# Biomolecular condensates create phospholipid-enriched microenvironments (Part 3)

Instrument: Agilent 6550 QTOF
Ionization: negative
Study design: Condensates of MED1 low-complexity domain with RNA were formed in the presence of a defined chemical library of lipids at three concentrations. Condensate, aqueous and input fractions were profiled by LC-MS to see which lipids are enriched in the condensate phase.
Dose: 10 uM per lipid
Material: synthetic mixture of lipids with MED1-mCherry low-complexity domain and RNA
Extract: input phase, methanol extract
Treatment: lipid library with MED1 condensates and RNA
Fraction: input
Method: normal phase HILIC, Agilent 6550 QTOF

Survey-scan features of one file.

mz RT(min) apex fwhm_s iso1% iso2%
329.031 10.51 2.2e5 12 - -
621.121 10.53 3.9e5 13 23 -
951.159 10.55 1.4e5 10 35 -
164.012 10.55 1.0e5 13 - -
913.213 10.56 6.6e5 11 36 11
589.182 10.61 1.3e5 7 - -
297.092 10.61 4.7e4 5 - -
972.260 10.65 9.0e4 6 - -
313.065 10.73 4.1e4 5 - -
291.087 10.75 2.5e7 425 32 6
605.156 10.75 3.0e5 8 22 -
247.094 10.78 1.8e5 46 - -
145.039 10.83 5.8e5 10 - -
123.044 10.83 1.3e5 10 - -
145.540 10.83 7.5e4 10 - -
318.858 10.89 5.0e4 5 - -
215.068 10.93 3.7e5 6 - -
329.030 10.93 1.6e5 7 - -
233.078 10.94 4.2e5 7 10 -
313.065 10.98 4.8e4 152 - -
122.970 10.99 2.2e6 25 - -
123.969 11.01 1.0e5 26 - -
124.967 11.01 7.3e4 26 - -
240.908 11.03 7.5e4 23 - -
176.950 11.03 5.6e4 67 - -
262.910 11.03 4.4e4 17 - -
320.881 11.04 6.9e4 16 - -
174.953 11.04 3.9e4 63 - -
98.972 11.08 1.6e5 39 - -
180.941 11.09 1.9e5 25 - -
100.968 11.09 7.2e4 30 - -
178.945 11.09 6.0e4 43 - -
286.911 11.14 4.5e4 28 - -
238.912 11.21 4.2e4 32 - -
284.915 11.26 1.0e5 32 - -
144.975 11.42 4.6e4 55 - -
415.063 11.46 4.5e4 64 - -
204.942 11.52 5.6e4 56 - -
255.233 11.52 5.4e4 286 - -
248.973 11.54 1.8e5 396 - -
606.158 11.62 4.4e4 148 - -
329.616 11.76 5.8e4 10 - -
660.238 11.76 4.3e4 10 - -
428.169 11.77 4.3e5 11 18 -
952.329 11.77 1.0e5 12 40 -
117.020 11.79 4.2e4 212 - -
201.949 11.82 4.6e4 106 - -
202.946 11.85 2.3e5 93 - -
389.051 11.85 5.7e4 63 - -
216.962 11.87 4.9e4 91 - -
289.276 11.90 4.2e4 10 - -
175.073 12.07 2.8e5 10 - -
157.062 12.07 8.5e4 10 - -
283.264 12.13 5.0e4 266 - -
391.009 12.25 1.1e5 217 - -
289.277 12.45 4.5e4 18 - -
369.061 12.58 1.4e5 290 - -
289.274 12.58 4.7e4 7 - -
289.278 12.81 4.7e4 11 - -
289.276 12.95 4.7e4 15 - -
289.272 13.18 4.8e4 5 - -
351.050 13.36 1.6e5 304 - -
333.039 13.39 4.0e4 286 - -
289.274 13.77 4.8e4 8 - -
389.051 14.47 6.8e4 257 - -
473.034 14.62 5.7e4 263 - -
316.117 14.83 6.7e4 12 - -
289.282 15.00 5.0e4 7 - -
315.042 15.96 2.6e5 264 - -
289.279 16.14 5.0e4 7 - -
194.906 16.27 5.4e4 253 - -
605.156 16.29 4.8e4 39 - -
380.906 16.35 4.5e4 145 - -
258.921 16.65 4.2e4 165 - -
336.899 16.68 5.5e4 171 - -
350.914 16.78 4.6e4 138 - -
273.073 16.83 9.8e4 340 - -
262.069 16.88 5.3e4 325 - -
305.100 16.98 6.0e6 114 11 2
290.100 17.05 1.7e5 34 - -
319.115 17.18 1.6e5 29 14 -
343.996 17.20 4.0e6 17 12 2
342.000 17.21 2.2e5 17 13 -
171.067 17.26 2.1e5 29 10 -
483.136 17.31 8.5e4 16 28 15
208.935 17.31 5.3e4 15 - -
117.019 17.35 2.0e5 19 6 -
103.004 17.35 4.0e4 18 - -
232.925 17.36 9.5e4 37 - -
61.988 17.36 6.5e4 20 - -
335.047 17.93 1.4e5 195 - -
239.129 17.98 6.2e4 139 - -
113.022 18.02 4.1e4 116 - -
176.984 18.07 4.5e4 133 - -
305.023 18.17 5.0e5 64 - -
387.026 18.17 2.3e5 57 12 -
223.021 18.19 5.5e5 77 8 -
142.021 18.19 2.6e5 102 - -
469.029 18.19 8.5e4 51 - -
143.022 18.19 5.2e4 102 - -
